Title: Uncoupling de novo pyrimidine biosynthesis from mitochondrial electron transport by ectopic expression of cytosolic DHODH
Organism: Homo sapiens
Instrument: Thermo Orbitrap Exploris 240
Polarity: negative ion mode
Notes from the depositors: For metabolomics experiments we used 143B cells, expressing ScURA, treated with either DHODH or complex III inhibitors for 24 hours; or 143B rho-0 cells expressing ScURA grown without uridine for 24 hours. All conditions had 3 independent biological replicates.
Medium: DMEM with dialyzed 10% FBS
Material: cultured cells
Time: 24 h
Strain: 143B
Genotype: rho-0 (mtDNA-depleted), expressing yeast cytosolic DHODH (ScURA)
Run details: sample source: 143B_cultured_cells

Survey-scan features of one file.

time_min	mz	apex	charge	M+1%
8.35	274.104	2.5e5	-	-
8.35	326.026	2.2e5	-	-
8.35	191.020	2.0e5	-	-
8.36	192.988	5.2e5	-	-
8.36	103.004	3.4e5	-	-
8.36	82.030	2.1e5	-	-
8.36	131.071	1.5e5	-	-
8.38	270.932	7.4e5	-	-
8.38	194.906	6.4e5	-	-
8.38	323.029	3.6e5	-	-
8.38	161.046	2.6e5	-	-
8.39	319.044	4.9e5	-	-
8.39	134.047	3.3e5	-	-
8.39	789.140	1.2e5	-	-
8.41	341.004	8.2e5	-	-
8.41	175.025	2.2e5	-	-
8.42	148.033	8.7e5	-	-
8.42	60.999	4.8e5	-	-
8.42	476.074	2.1e5	-	-
8.42	165.041	1.6e5	-	-
8.44	60.986	6.3e5	-	-
8.44	259.022	4.2e5	-	-
8.44	246.968	3.3e5	-	-
8.44	103.040	1.8e5	-	-
8.44	493.026	1.6e5	-	-
8.47	628.056	1.1e6	1	34
8.47	776.072	3.3e5	-	-
8.47	340.973	2.7e5	-	-
8.47	61.005	2.6e5	-	-
8.47	185.155	2.2e5	-	-
8.47	143.108	2.1e5	-	-
8.47	270.216	1.3e5	-	-
8.49	67.342	1.1e6	-	-
8.49	313.044	3.3e5	-	-
8.49	798.054	2.9e5	-	-
8.50	99.009	7.9e5	-	-
8.50	258.038	5.0e5	-	-
8.50	210.028	4.9e5	-	-
8.50	303.035	2.8e5	-	-
8.50	380.944	2.7e5	-	-
